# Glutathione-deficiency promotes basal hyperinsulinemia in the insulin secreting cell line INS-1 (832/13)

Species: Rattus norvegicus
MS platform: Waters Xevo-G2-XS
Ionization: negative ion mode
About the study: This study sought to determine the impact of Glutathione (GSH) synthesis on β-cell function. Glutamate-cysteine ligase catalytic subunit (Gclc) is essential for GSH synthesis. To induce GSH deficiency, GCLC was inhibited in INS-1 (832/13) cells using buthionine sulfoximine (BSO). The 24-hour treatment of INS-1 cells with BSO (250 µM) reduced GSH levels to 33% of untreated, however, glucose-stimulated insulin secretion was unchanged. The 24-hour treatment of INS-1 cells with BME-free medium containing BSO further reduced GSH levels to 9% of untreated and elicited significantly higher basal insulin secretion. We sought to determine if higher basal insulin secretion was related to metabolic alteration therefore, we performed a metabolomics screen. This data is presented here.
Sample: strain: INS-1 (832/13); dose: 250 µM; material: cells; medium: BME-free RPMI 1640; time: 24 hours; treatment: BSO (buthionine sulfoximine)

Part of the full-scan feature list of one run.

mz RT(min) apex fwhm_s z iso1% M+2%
322.111 5.93 9.1e4 3 1 11 -
358.123 5.94 1.0e5 3 1 14 3
358.119 5.95 1.0e5 3 1 13 3
280.105 5.98 3.8e5 2 1 11 -
190.071 5.98 1.3e5 5 1 6 1
122.070 5.98 1.6e5 3 1 5 -
313.113 6.01 1.1e5 2 1 9 -
423.162 6.01 1.4e5 3 1 14 2
272.086 6.02 1.1e5 2 - - -
242.082 6.02 2.7e6 1 1 10 1
316.116 6.02 1.9e6 3 1 8 1
361.136 6.02 8.9e4 3 1 11 -
302.099 6.03 3.1e5 3 1 8 2
256.093 6.03 1.8e5 3 1 7 -
428.108 6.03 1.6e5 3 1 9 2
171.005 6.03 1.2e5 3 1 3 -
280.105 6.05 1.4e6 4 1 10 1
160.060 6.05 4.7e5 4 1 5 -
419.183 6.10 9.1e4 3 1 14 -
237.090 6.15 1.1e5 6 1 8 -
179.054 6.15 2.7e5 3 1 6 1
378.150 6.17 1.8e5 3 1 12 3
214.049 6.20 2.7e6 4 1 6 1
451.087 6.20 4.7e5 3 1 8 2
568.205 6.29 1.1e5 3 1 6 -
416.144 6.30 1.7e5 3 - - -
389.125 6.30 1.2e5 3 - - -
590.240 6.30 1.1e5 3 - - -
499.216 6.30 9.8e4 2 - - -
413.171 6.31 3.9e5 3 - - -
412.165 6.31 2.0e5 3 - - -
353.149 6.31 1.8e5 3 1 2 2
591.247 6.31 1.1e5 4 1 12 6
352.146 6.31 1.0e5 3 - - -
145.061 6.31 1.9e5 7 - - -
217.082 6.31 1.7e5 7 1 8 1
266.087 6.33 3.0e5 4 - - -
287.094 6.36 1.0e5 2 - - -
288.091 6.37 5.9e5 2 - - -
146.271 6.37 1.0e5 2 - - -
146.049 6.38 3.7e6 3 - - -
128.034 6.38 2.1e6 3 1 4 -
102.055 6.38 9.2e5 3 1 3 -
147.048 6.38 3.5e5 3 - - -
315.081 6.38 3.1e5 3 1 14 2
445.157 6.39 7.7e5 3 1 15 2
308.101 6.39 1.6e6 2 1 8 1
188.057 6.39 3.6e5 2 1 6 -
307.116 6.40 2.2e6 3 - - -
187.072 6.40 8.0e5 3 - - -
264.110 6.40 1.5e5 2 1 9 -
170.046 6.40 1.3e5 2 1 7 -
180.086 6.40 9.1e4 3 1 6 1
399.106 6.40 1.6e5 2 - - -
231.063 6.42 5.0e5 2 - - -
294.082 6.46 1.1e5 3 1 10 2
132.030 6.47 2.0e6 4 1 4 1
261.071 6.47 4.0e5 2 1 7 -
287.049 6.47 1.7e5 3 1 7 -
531.240 6.47 9.6e4 2 1 18 4
88.039 6.47 2.2e5 3 1 3 1
387.047 6.51 1.5e5 2 1 14 2
308.992 6.54 9.0e4 2 1 11 5
133.014 6.54 7.5e5 6 1 3 1
115.002 6.54 2.2e5 6 1 4 1
376.102 6.56 1.6e6 5 1 9 -
256.060 6.57 8.9e4 3 1 7 -
352.996 6.61 8.7e4 2 1 9 56
463.174 6.64 1.0e5 2 1 16 4
308.100 6.69 1.6e6 4 1 9 1
290.088 6.69 2.0e5 4 1 10 2
218.067 6.69 9.0e4 4 1 8 -
146.045 6.70 1.4e5 4 1 4 -
294.082 6.87 2.7e5 4 1 9 2
346.056 6.88 2.6e5 3 1 9 2
463.174 6.94 2.7e5 2 1 14 3
239.017 6.96 1.2e5 2 1 7 8
440.131 6.97 1.2e6 2 1 16 2
477.189 6.97 1.7e5 1 1 15 3
538.099 6.98 9.9e4 1 1 17 -
174.935 6.99 2.8e5 3 1 5 -
540.054 7.00 1.1e6 3 1 13 2
558.065 7.00 3.2e5 2 1 12 3
638.021 7.00 1.0e5 2 1 14 7
96.960 7.01 1.8e6 4 - - -
194.927 7.01 4.1e5 3 - - -
98.956 7.01 1.3e5 3 - - -
282.030 7.03 1.3e5 2 1 7 5
302.534 7.04 3.1e5 3 1 4 -
606.079 7.05 5.0e6 6 - - -
606.445 7.05 1.7e5 3 - - -
402.996 7.05 9.0e5 3 1 7 2
300.039 7.06 9.4e5 4 1 7 4
684.051 7.06 5.3e5 4 1 15 6
606.640 7.06 2.6e5 4 - - -
628.058 7.06 2.0e5 4 1 12 3
503.117 7.06 1.3e5 2 1 13 6
607.079 7.06 2.7e6 4 1 27 3
606.323 7.06 1.0e6 4 - - -
607.655 7.06 1.3e5 4 - - -
607.538 7.06 1.2e5 4 - - -
607.812 7.06 1.1e5 4 - - -
238.891 7.09 1.6e6 2 - - -
323.028 7.09 1.5e6 4 - - -
420.995 7.09 1.4e6 3 1 7 4
480.963 7.09 9.3e4 3 1 12 -
647.063 7.10 6.9e5 2 1 14 3
324.032 7.11 1.2e5 4 1 15 -
401.005 7.11 9.0e4 4 1 13 -
291.084 7.13 5.0e5 2 - - -
428.027 7.13 2.2e5 2 1 9 2
294.082 7.13 9.0e4 2 - - -
420.995 7.13 2.8e5 1 1 7 -
585.075 7.15 1.2e5 2 1 11 3
600.311 7.16 3.4e5 2 1 23 4
236.901 7.16 3.3e5 5 - - -
334.880 7.16 2.8e5 3 - - -
254.914 7.16 1.0e5 7 - - -
415.051 7.16 8.7e4 3 - - -
176.936 7.17 1.9e6 4 1 0 1
414.846 7.17 1.8e6 3 1 3 3
78.959 7.17 1.1e6 6 - - -
96.967 7.17 5.4e5 6 - - -
194.946 7.17 3.0e5 5 1 0 -
316.870 7.17 2.6e5 3 - - -
298.859 7.17 1.9e5 3 1 3 3
278.951 7.17 1.8e5 4 - - -
280.849 7.17 1.5e5 3 - - -
158.924 7.18 3.3e5 4 - - -
613.141 7.19 5.3e5 2 1 17 3
401.013 7.19 1.8e5 2 1 10 -
260.939 7.19 1.1e5 3 1 7 -
322.045 7.19 8.7e4 3 - - -
291.084 7.20 2.0e5 4 - - -
308.098 7.23 1.2e5 2 1 10 2
402.994 7.26 4.5e5 3 1 7 2
140.011 7.30 1.3e5 3 1 5 1
291.084 7.30 1.1e5 3 - - -
565.047 7.31 9.7e5 5 1 12 3
303.082 7.32 2.4e5 2 1 9 2
604.057 7.33 2.7e5 5 1 14 -
351.105 7.34 2.0e5 2 1 10 2
259.024 7.38 1.4e5 4 1 7 -
399.923 7.39 1.0e5 3 1 4 3
606.074 7.40 1.4e5 9 1 16 -
588.075 7.41 1.9e5 2 1 14 3
426.025 7.42 3.7e6 3 1 19 2
426.229 7.42 3.8e5 3 1 14 -
168.042 7.45 6.8e5 4 1 3 1
294.082 7.45 2.5e5 7 1 9 2
242.079 7.45 2.3e5 4 1 6 -
449.149 7.47 8.7e4 3 1 15 3
762.364 7.55 1.5e5 3 1 30 7
261.071 7.55 5.0e5 2 1 8 1
192.023 7.58 9.9e4 12 - - -
191.020 7.61 1.8e6 12 - - -
111.008 7.61 2.7e5 12 1 4 1
402.996 7.65 2.1e6 3 1 7 1
403.198 7.65 1.1e5 3 1 7 -
890.436 7.67 1.1e5 2 3 156 -
1072.508 7.73 9.2e4 2 2 118 -
425.080 7.75 4.9e5 2 - - -
480.981 7.77 3.9e5 3 1 7 -
495.955 7.77 2.6e5 2 1 8 2
371.928 7.77 1.3e5 3 1 4 2
944.452 7.77 9.8e4 2 3 152 -
426.022 7.78 6.5e5 5 1 8 1
506.504 7.78 1.5e5 4 - - -
506.213 7.78 5.9e5 4 1 10 -
852.742 7.78 1.8e5 2 3 135 -
238.891 7.78 1.6e5 3 - - -
506.327 7.78 1.6e5 3 - - -
527.966 7.78 1.5e5 5 1 9 -
408.010 7.78 1.3e5 4 1 9 2
507.484 7.78 1.0e5 3 - - -
507.329 7.78 9.9e4 3 - - -
505.991 7.79 4.7e6 5 1 25 4
829.059 7.80 1.0e5 2 3 140 -
338.988 7.81 7.6e5 2 1 4 1
1084.868 7.82 8.9e4 2 3 185 -
579.028 7.82 1.4e6 2 1 11 2
405.115 7.82 1.7e5 2 1 13 3
423.124 7.83 5.2e5 2 1 11 -
409.107 7.83 2.0e5 2 1 12 3
425.080 7.84 1.2e5 2 - - -
294.082 7.84 8.8e4 2 1 10 -
906.757 7.84 3.8e5 2 3 153 -
173.104 7.85 5.3e5 3 1 5 -
131.081 7.85 2.5e5 3 1 4 -
883.078 7.86 1.3e5 2 3 150 -
302.053 7.87 3.1e6 3 1 15 2
240.050 7.87 1.2e6 3 1 9 1
320.062 7.87 2.3e6 3 1 10 1
110.024 7.87 1.8e5 2 - - -
284.042 7.87 1.5e5 2 1 10 -
447.941 7.87 1.0e5 3 1 9 34
328.047 7.88 1.5e5 3 1 9 2
1137.035 7.89 1.0e5 2 2 128 -
1187.556 7.90 3.6e5 2 2 123 -
791.365 7.90 2.2e5 2 3 122 -
442.047 7.90 9.7e4 2 2 28 -
502.987 7.92 9.1e4 3 - - -
482.964 7.93 4.3e6 2 1 19 5
483.180 7.93 4.9e5 2 - - -
402.993 7.93 4.6e5 3 1 7 2
503.972 7.93 3.0e5 3 - - -
483.292 7.93 1.5e5 1 - - -
318.856 7.93 1.5e5 2 - - -
483.467 7.93 1.3e5 2 - - -
238.891 7.93 1.1e5 2 - - -
524.916 7.93 1.1e5 2 1 10 6
384.983 7.93 8.7e4 2 1 9 -
845.381 7.93 1.2e5 2 3 143 -
298.912 7.95 3.3e5 2 1 2 1
620.018 7.95 1.0e5 2 1 13 3
611.143 7.98 1.3e5 2 1 21 10
307.150 8.00 3.2e5 3 - - -
481.975 8.00 4.0e5 2 - - -
145.098 8.01 2.0e6 3 1 6 -
294.082 8.01 1.1e5 11 1 10 2
449.104 8.03 1.2e6 2 1 12 2
521.983 8.03 3.0e5 2 1 8 2
352.968 8.04 9.2e4 2 1 6 2
136.963 8.07 3.7e5 3 1 2 1
232.925 9.33 9.7e4 13 - - -
172.958 9.52 3.0e5 55 - - -
154.946 9.54 9.6e4 61 - - -
232.925 9.56 1.1e5 15 - - -
339.200 9.71 3.8e5 9 1 16 4
337.204 9.71 1.4e5 9 1 14 -
311.167 9.71 1.2e5 11 1 16 5
381.230 9.71 9.5e4 9 1 16 -
325.184 9.72 1.7e6 12 1 18 4
281.247 9.75 1.2e5 14 - - -
255.232 9.77 3.6e5 8 - - -
255.232 9.96 1.8e5 6 - - -
94.980 10.08 6.0e5 29 - - -
76.969 10.08 2.3e5 23 - - -
172.958 10.08 2.2e5 15 - - -
196.992 10.08 1.6e5 16 1 10 6
119.017 10.08 1.4e5 33 - - -
255.235 10.24 2.8e5 1 - - -
255.235 10.40 2.0e5 2 - - -
255.235 10.60 1.8e5 3 - - -
255.235 10.81 1.9e5 2 - - -
255.232 10.97 2.1e5 28 - - -
255.235 11.02 2.0e5 4 - - -
255.232 11.09 2.0e5 8 - - -
255.232 11.52 2.2e5 3 - - -
